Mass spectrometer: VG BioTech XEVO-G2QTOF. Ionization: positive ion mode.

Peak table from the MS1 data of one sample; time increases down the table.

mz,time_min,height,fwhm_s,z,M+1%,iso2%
142.121,7.61,2.0e2,3,-,-,-
169.978,7.61,1.4e2,5,-,-,-
143.036,7.62,1.7e2,11,-,-,-
553.230,7.62,1.6e2,4,-,-,-
167.143,7.62,1.5e2,6,-,-,-
717.377,7.62,2.1e2,5,-,-,-
125.093,7.62,1.5e2,2,-,-,-
498.282,7.63,4.2e2,6,-,-,-
139.986,7.63,1.8e2,3,-,-,-
223.988,7.63,1.6e2,7,-,-,-
186.978,7.63,1.3e2,4,-,-,-
496.273,7.64,2.9e2,3,-,-,-
608.288,7.64,1.3e2,6,-,-,-
184.984,7.64,3.7e2,15,-,-,-
267.174,7.64,3.1e2,3,-,-,-
532.296,7.64,1.6e2,3,-,-,-
113.017,7.65,1.8e2,5,-,-,-
502.310,7.65,1.7e2,4,-,-,-
190.955,7.65,1.5e2,4,-,-,-
516.331,7.68,7.9e2,4,1,32,-
509.230,7.68,7.1e2,5,-,-,-
417.245,7.68,4.8e2,3,-,-,-
311.202,7.68,3.2e2,5,-,-,-
265.152,7.68,1.6e2,5,-,-,-
453.263,7.69,5.1e2,4,-,-,-
224.164,7.69,4.2e2,6,-,-,-
199.170,7.69,2.2e2,4,-,-,-
140.999,7.69,1.6e2,4,-,-,-
293.189,7.69,1.4e2,3,-,-,-
470.252,7.69,1.3e2,2,-,-,-
125.094,7.69,1.2e2,2,-,-,-
469.260,7.70,4.5e2,3,-,-,-
433.232,7.70,2.4e2,4,-,-,-
507.207,7.71,1.5e2,2,-,-,-
112.518,7.71,2.0e2,7,-,-,-
281.248,7.71,1.9e2,5,-,-,-
185.151,7.71,1.6e2,4,-,-,-
452.256,7.71,1.6e2,3,-,-,-
182.989,7.71,1.5e2,5,-,-,-
469.265,7.72,5.5e2,8,-,-,-
128.949,7.72,1.8e2,2,-,-,-
149.929,7.72,1.5e2,2,-,-,-
469.254,7.72,5.3e2,9,-,-,-
514.318,7.72,1.9e2,1,-,-,-
197.152,7.72,1.8e2,3,-,-,-
267.178,7.73,4.0e2,2,-,-,-
511.197,7.73,3.3e2,3,1,30,-
436.256,7.73,2.1e2,1,-,-,-
141.982,7.73,2.2e2,3,-,-,-
102.012,7.73,1.4e2,6,-,-,-
148.058,7.73,1.3e2,9,-,-,-
267.174,7.74,5.2e2,5,-,-,-
269.214,7.74,1.5e2,1,-,-,-
225.177,7.74,1.3e2,2,-,-,-
311.197,7.75,1.8e2,4,-,-,-
169.977,7.75,1.4e2,5,-,-,-
251.201,7.75,2.0e2,4,-,-,-
177.053,7.75,2.0e2,2,-,-,-
441.302,7.75,1.6e2,2,-,-,-
131.533,7.75,1.5e2,2,-,-,-
1003.562,7.76,2.3e2,2,-,-,-
488.313,7.76,1.6e2,3,-,-,-
181.157,7.76,1.4e2,4,-,-,-
454.273,7.76,1.2e2,4,-,-,-
130.007,7.77,3.2e2,13,-,-,-
268.181,7.77,1.5e2,2,-,-,-
171.145,7.77,1.6e2,2,-,-,-
111.523,7.78,3.1e2,5,-,-,-
415.231,7.78,2.5e2,2,-,-,-
110.020,7.78,2.0e2,3,-,-,-
436.260,7.78,1.8e2,2,-,-,-
156.990,7.78,1.7e2,10,-,-,-
147.932,7.78,1.4e2,5,-,-,-
158.962,7.78,5.7e2,4,-,-,-
90.505,7.78,2.6e2,7,-,-,-
470.263,7.78,2.2e2,3,-,-,-
221.189,7.79,2.0e2,4,-,-,-
471.265,7.79,1.8e2,2,-,-,-
532.330,7.79,2.3e2,4,-,-,-
142.119,7.79,1.9e2,5,-,-,-
203.179,7.80,3.9e2,2,-,-,-
251.197,7.80,2.0e2,6,-,-,-
265.160,7.80,1.6e2,3,-,-,-
163.148,7.80,1.3e2,5,-,-,-
186.954,7.80,1.2e2,6,-,-,-
139.987,7.81,3.0e2,4,-,-,-
188.955,7.84,2.7e2,3,-,-,-
90.507,7.84,2.7e2,3,-,-,-
163.039,7.84,2.2e2,5,-,-,-
186.958,7.84,1.5e2,4,-,-,-
182.962,7.84,1.4e2,6,-,-,-
158.960,7.84,4.4e2,13,-,-,-
186.981,7.84,2.1e2,9,-,-,-
251.135,7.84,1.2e2,4,-,-,-
435.247,7.84,1.6e2,3,-,-,-
130.966,7.85,1.6e2,5,-,-,-
184.988,7.85,3.4e2,1,-,-,-
111.521,7.85,2.7e2,7,-,-,-
147.930,7.85,2.0e2,3,-,-,-
441.304,7.86,1.6e2,1,-,-,-
237.179,7.86,1.2e2,4,-,-,-
281.248,7.88,3.1e2,2,-,-,-
112.519,7.88,1.9e2,5,-,-,-
142.120,7.88,1.7e2,3,-,-,-
469.253,7.88,1.6e2,2,-,-,-
151.033,7.88,1.6e2,2,-,-,-
131.533,7.89,1.6e2,1,-,-,-
90.502,7.89,1.6e2,3,-,-,-
434.241,7.90,3.1e2,3,-,-,-
532.328,7.90,3.1e2,3,-,-,-
452.247,7.90,2.3e2,1,-,-,-
169.978,7.90,1.4e2,6,-,-,-
451.250,7.91,6.0e2,2,-,-,-
169.975,7.91,1.6e2,3,-,-,-
609.294,7.91,1.3e2,4,-,-,-
195.994,7.91,1.3e2,9,-,-,-
199.169,7.92,1.8e2,3,-,-,-
224.158,7.92,1.8e2,7,-,-,-
415.228,7.92,3.7e2,4,-,-,-
223.990,7.92,2.0e2,8,-,-,-
130.005,7.92,1.7e2,4,-,-,-
283.609,7.92,1.5e2,2,-,-,-
487.265,7.92,1.4e2,2,-,-,-
525.226,7.93,3.6e2,3,1,35,-
327.192,7.93,2.5e2,3,-,-,-
163.037,7.93,2.1e2,3,-,-,-
435.257,7.93,2.1e2,2,-,-,-
469.245,7.93,1.9e2,2,-,-,-
433.230,7.93,4.1e2,6,-,-,-
186.956,7.93,1.8e2,5,-,-,-
148.062,7.93,1.3e2,7,-,-,-
286.192,7.94,2.9e2,5,-,-,-
488.274,7.94,1.3e2,2,-,-,-
986.598,7.95,4.4e2,4,1,65,-
296.123,7.95,4.3e2,4,-,-,-
125.095,7.95,3.4e2,4,-,-,-
123.081,7.95,3.3e2,5,-,-,-
514.319,7.95,2.9e2,5,1,32,-
258.633,7.95,2.4e2,4,-,-,-
502.317,7.95,2.4e2,5,-,-,-
139.989,7.95,2.2e2,5,-,-,-
213.184,7.95,2.0e2,8,-,-,-
979.503,7.96,7.2e2,4,1,90,25
454.257,7.96,4.5e2,5,-,-,-
454.274,7.96,3.4e2,5,-,-,-
979.471,7.96,3.4e2,5,-,-,-
417.236,7.96,3.1e2,5,-,-,-
188.956,7.96,1.6e2,6,-,-,-
618.333,7.96,1.4e2,5,-,-,-
141.983,8.00,1.8e2,8,-,-,-
158.958,8.01,1.9e2,6,-,-,-
417.254,8.01,1.8e2,5,-,-,-
437.262,8.02,2.2e2,4,-,-,-
158.000,8.02,2.9e2,4,-,-,-
502.325,8.02,1.5e2,7,-,-,-
267.172,8.03,5.4e2,5,1,30,-
488.290,8.03,2.9e2,1,-,-,-
112.518,8.03,2.3e2,4,-,-,-
514.312,8.03,1.8e2,2,-,-,-
489.315,8.03,1.4e2,1,-,-,-
130.050,8.03,1.3e2,3,-,-,-
111.520,8.03,3.2e2,4,-,-,-
169.977,8.03,1.8e2,3,-,-,-
143.039,8.04,1.6e2,2,-,-,-
142.124,8.04,2.4e2,3,-,-,-
453.268,8.04,2.1e2,2,-,-,-
149.930,8.04,1.9e2,4,-,-,-
435.250,8.04,1.6e2,2,-,-,-
488.309,8.04,1.4e2,2,-,-,-
281.247,8.05,2.9e2,4,-,-,-
110.018,8.05,2.8e2,4,-,-,-
497.280,8.05,1.6e2,3,-,-,-
495.251,8.05,1.7e2,2,-,-,-
90.503,8.05,1.6e2,3,-,-,-
139.986,8.06,3.8e2,8,-,-,-
90.506,8.06,3.7e2,4,-,-,-
110.020,8.06,2.5e2,3,-,-,-
279.227,8.06,2.0e2,1,-,-,-
224.164,8.06,3.9e2,12,-,-,-
190.956,8.06,1.8e2,4,-,-,-
91.504,8.06,1.7e2,4,-,-,-
94.045,8.06,1.7e2,3,-,-,-
121.066,8.08,1.3e2,8,-,-,-
227.199,8.08,1.3e2,2,-,-,-
251.200,8.08,1.9e2,2,-,-,-
451.246,8.08,1.8e2,3,-,-,-
186.979,8.09,1.8e2,8,-,-,-
608.293,8.09,1.7e2,1,-,-,-
281.244,8.09,3.4e2,2,-,-,-
453.263,8.09,1.7e2,3,-,-,-
279.235,8.09,1.4e2,2,-,-,-
148.059,8.09,1.3e2,5,-,-,-
130.007,8.10,3.2e2,12,-,-,-
295.222,8.10,1.7e2,3,-,-,-
265.152,8.11,1.2e2,3,-,-,-
129.127,8.12,2.8e2,4,-,-,-
488.304,8.12,2.1e2,3,-,-,-
223.988,8.12,1.6e2,2,-,-,-
608.286,8.12,1.9e2,4,-,-,-
523.206,8.12,1.3e2,4,-,-,-
